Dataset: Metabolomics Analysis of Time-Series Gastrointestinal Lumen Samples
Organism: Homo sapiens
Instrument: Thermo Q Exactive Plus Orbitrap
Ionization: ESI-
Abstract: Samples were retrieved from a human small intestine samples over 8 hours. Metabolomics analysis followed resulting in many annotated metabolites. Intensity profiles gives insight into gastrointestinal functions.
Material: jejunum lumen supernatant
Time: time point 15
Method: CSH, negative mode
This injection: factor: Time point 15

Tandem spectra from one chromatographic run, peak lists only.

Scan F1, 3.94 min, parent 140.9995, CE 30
• 91.994   1000
• 109.875   918
• 122.848   905
• 87.040   875
• 79.895   866
• 116.907   863
• 75.005   846
• 93.978   812
• 70.071   771
• 89.926   754

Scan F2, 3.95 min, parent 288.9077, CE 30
• 232.923   1000
• 234.920   822
• 214.912   44
• 222.112   43

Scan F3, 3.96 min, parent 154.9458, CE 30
• 154.946   1000
• 72.992   16

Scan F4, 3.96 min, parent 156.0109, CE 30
• 156.011   1000
• 92.049   473
• 78.972   34
• 79.979   18

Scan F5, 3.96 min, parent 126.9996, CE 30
• 73.907   1000
• 83.046   969
• 70.911   923
• 92.087   894
• 89.012   883
• 108.046   843
• 80.032   841
• 73.052   831
• 86.043   787
• 71.988   775
• 114.988   768
• 100.872   756

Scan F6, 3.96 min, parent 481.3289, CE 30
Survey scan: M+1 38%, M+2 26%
• 391.231   1000
• 200.512   608
• 136.285   461
• 370.091   450
• 153.575   429
• 74.594   416
• 70.429   413
• 283.777   392
• 98.761   387

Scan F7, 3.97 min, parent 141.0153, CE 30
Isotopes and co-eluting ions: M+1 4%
• 79.842   1000
• 85.123   909
• 73.658   802

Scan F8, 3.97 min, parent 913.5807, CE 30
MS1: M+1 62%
• 913.582   1000
• 257.154   465
• 605.384   178
• 277.179   134
• 304.223   51
• 832.466   29
• 547.138   25
• 465.857   23
• 396.736   23

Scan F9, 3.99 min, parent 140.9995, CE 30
• 131.747   1000

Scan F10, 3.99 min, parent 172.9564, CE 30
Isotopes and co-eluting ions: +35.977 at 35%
• 154.946   1000
• 172.956   198

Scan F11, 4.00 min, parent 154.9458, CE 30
• 154.946   1000
• 72.991   14
• 94.979   9

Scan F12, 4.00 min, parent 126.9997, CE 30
• 113.268   1000
• 99.098   994
• 115.277   896
• 71.235   829

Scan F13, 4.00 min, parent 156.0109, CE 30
• 156.011   1000
• 92.049   506
• 78.972   38
• 79.979   37

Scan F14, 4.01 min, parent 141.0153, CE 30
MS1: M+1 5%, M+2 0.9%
• 112.012   1000
• 81.075   991
• 103.010   946
• 87.862   912

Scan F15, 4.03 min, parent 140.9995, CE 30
• 114.658   1000
• 79.882   995
• 75.525   928
• 121.083   860

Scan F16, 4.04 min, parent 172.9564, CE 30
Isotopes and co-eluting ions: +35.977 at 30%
• 154.946   1000
• 172.956   204

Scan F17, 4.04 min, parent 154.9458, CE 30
• 154.946   1000
• 72.991   17

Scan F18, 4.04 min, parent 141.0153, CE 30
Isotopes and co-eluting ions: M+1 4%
• 73.968   1000
• 116.315   961
• 73.973   956
• 79.408   894

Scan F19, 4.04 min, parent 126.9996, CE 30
• 120.023   1000

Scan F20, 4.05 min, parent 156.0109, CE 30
• 156.011   1000
• 92.049   493
• 79.979   34
• 78.972   19

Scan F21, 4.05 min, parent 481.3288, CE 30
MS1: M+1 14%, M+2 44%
• 391.235   1000
• 82.377   214
• 267.520   201
• 110.508   201

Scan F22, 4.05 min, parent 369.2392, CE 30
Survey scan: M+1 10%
• 203.057   1000
• 89.062   829
• 99.974   768
• 151.991   745

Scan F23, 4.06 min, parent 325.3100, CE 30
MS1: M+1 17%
• 325.310   1000
• 325.184   121
• 325.216   7

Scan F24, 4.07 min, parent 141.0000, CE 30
• 125.078   1000
• 111.965   926
• 104.040   852

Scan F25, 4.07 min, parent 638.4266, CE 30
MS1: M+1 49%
• 474.795   1000
• 174.967   916
• 441.486   847
• 78.051   766
• 75.971   736
• 72.063   735

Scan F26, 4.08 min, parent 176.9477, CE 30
• 156.941   1000
• 176.948   192
• 158.937   97
• 94.979   85

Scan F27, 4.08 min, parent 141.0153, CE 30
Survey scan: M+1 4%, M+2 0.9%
• 103.070   1000
• 141.018   943
• 91.088   933
• 86.020   825

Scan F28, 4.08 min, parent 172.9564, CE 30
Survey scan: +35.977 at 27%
• 154.946   1000
• 172.956   209

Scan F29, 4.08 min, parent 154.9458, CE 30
• 154.946   1000
• 72.991   15
• 131.163   8

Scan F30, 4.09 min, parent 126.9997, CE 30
• 90.059   1000
• 113.834   993
• 78.186   960

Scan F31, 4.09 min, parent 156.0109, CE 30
• 156.011   1000
• 92.049   429
• 79.979   21
• 78.972   21

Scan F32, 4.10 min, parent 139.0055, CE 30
• 96.958   1000
• 139.005   306
• 98.025   45
• 117.150   39

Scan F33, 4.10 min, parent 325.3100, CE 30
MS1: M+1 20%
• 325.310   1000
• 81.325   12

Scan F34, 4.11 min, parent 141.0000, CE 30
• 98.954   1000
• 76.530   893
• 120.748   834

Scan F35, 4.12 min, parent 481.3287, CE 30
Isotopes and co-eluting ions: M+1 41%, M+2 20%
• 391.233   1000
• 166.098   448
• 475.849   445
• 465.349   432
• 293.884   413

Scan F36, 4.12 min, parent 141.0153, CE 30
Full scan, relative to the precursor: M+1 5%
• 118.210   1000
• 110.623   868

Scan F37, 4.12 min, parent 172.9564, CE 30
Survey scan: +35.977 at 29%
• 154.946   1000
• 172.956   193
• 76.968   21

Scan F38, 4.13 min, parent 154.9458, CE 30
• 154.946   1000
• 72.991   16

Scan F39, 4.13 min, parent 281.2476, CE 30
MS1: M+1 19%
• 281.248   1000
• 178.143   6

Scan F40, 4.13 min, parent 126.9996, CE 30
• 86.347   1000

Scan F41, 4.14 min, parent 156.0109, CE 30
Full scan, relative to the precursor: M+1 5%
• 156.011   1000
• 92.049   420
• 79.980   19
• 78.972   12

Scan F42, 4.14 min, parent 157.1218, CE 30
• 157.122   1000
• 113.925   636
• 98.938   106
• 93.052   65
• 75.007   59
• 96.975   36
• 114.932   34
• 139.109   28
• 116.052   27

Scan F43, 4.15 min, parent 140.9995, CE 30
• 91.862   1000
• 107.066   905
• 71.049   862
• 73.940   855
• 119.852   831
• 104.103   790
• 116.039   782
• 117.867   773
• 70.041   762
• 119.939   750
• 136.912   692

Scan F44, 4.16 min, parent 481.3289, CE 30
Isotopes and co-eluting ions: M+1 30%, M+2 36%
• 391.234   1000
• 198.521   769
• 101.075   554

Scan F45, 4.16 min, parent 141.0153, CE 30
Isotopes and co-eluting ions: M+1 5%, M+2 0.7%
• 73.658   1000
• 106.370   978
• 118.533   975
• 71.812   893
• 77.763   874

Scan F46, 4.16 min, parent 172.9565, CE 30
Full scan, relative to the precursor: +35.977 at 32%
• 154.946   1000
• 172.956   199
• 76.968   20

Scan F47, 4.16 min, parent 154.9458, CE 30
• 154.946   1000
• 72.991   16
• 75.876   7

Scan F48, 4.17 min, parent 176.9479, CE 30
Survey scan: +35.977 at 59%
• 156.942   1000
• 176.948   166
• 94.979   109
• 158.938   79
• 76.968   23
• 174.952   21

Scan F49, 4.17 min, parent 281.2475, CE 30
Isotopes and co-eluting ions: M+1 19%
• 281.248   1000
• 202.238   7

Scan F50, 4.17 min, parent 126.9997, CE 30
• 76.279   1000
• 91.509   944
• 124.411   870

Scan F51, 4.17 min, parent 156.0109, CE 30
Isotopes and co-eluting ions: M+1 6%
• 156.011   1000
• 92.049   454
• 78.972   17
• 79.980   17
• 112.147   9

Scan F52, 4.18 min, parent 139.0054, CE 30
• 96.959   1000
• 139.005   216
• 98.634   47
• 83.534   43

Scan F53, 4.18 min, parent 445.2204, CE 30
• 331.267   1000
• 201.221   313
• 334.965   228
• 439.975   226
• 201.201   197

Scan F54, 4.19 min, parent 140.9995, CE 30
• 107.102   1000
• 103.836   965

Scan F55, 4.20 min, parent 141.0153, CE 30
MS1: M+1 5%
• 81.031   1000
• 121.493   892

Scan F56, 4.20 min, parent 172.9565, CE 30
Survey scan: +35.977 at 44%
• 154.946   1000
• 172.956   200
• 76.968   21

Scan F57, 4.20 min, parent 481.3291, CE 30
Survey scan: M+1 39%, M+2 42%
• 391.236   1000
• 201.115   439
• 197.608   334
• 140.367   288
• 253.210   288
• 127.592   275
• 150.795   250

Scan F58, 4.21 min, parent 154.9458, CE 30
• 154.946   1000
• 72.991   19
• 108.882   7

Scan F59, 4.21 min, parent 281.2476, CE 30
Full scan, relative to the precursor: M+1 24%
• 281.248   1000

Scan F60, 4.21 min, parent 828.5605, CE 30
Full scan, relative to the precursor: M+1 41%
• 828.559   1000
• 288.292   640
• 241.216   578
• 241.011   380
• 78.957   177
• 377.208   151
• 152.994   149
• 539.261   72
• 223.000   65
• 478.445   36
• 427.021   36
• 88.875   30
• 224.780   29

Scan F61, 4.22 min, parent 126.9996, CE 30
• 91.661   1000
• 93.877   967
• 74.464   904
• 70.002   767

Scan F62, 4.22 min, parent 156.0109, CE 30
• 156.011   1000
• 92.049   448
• 79.980   29
• 78.972   14

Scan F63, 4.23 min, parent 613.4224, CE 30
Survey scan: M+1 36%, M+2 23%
• 481.301   1000
• 473.007   867
• 304.219   753
• 356.892   721

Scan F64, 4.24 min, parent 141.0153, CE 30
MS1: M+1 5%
• 141.018   1000

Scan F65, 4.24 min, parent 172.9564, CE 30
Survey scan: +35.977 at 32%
• 154.946   1000
• 172.956   204

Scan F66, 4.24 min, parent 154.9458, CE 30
• 154.946   1000
• 72.992   18
• 136.936   8
• 102.109   8
• 73.961   7

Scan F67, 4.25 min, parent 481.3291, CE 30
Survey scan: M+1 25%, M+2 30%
• 391.234   1000
• 304.206   923
• 266.011   456
• 92.884   402

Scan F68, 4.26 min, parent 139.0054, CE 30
• 96.958   1000
• 139.006   234
• 78.851   52

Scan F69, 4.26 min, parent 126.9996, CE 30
• 113.795   1000

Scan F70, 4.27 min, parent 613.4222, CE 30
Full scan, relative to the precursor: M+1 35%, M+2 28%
• 304.221   1000
• 481.293   419
• 414.722   392
• 80.895   347
• 78.994   341
• 178.192   329
• 153.132   321

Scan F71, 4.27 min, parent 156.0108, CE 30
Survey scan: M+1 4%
• 156.011   1000
• 92.049   437
• 78.972   16
• 79.980   15

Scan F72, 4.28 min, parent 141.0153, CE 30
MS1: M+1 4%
• 70.989   1000
• 94.927   997
• 70.893   969
• 109.844   956
• 72.052   883
• 82.896   866
• 133.884   849
• 114.091   798
• 85.048   775

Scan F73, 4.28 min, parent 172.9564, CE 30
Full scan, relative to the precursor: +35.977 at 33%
• 154.946   1000
• 172.956   192
• 76.968   20

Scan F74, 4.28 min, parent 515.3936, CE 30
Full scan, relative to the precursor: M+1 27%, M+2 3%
• 264.905   1000
• 142.250   979
• 346.235   970
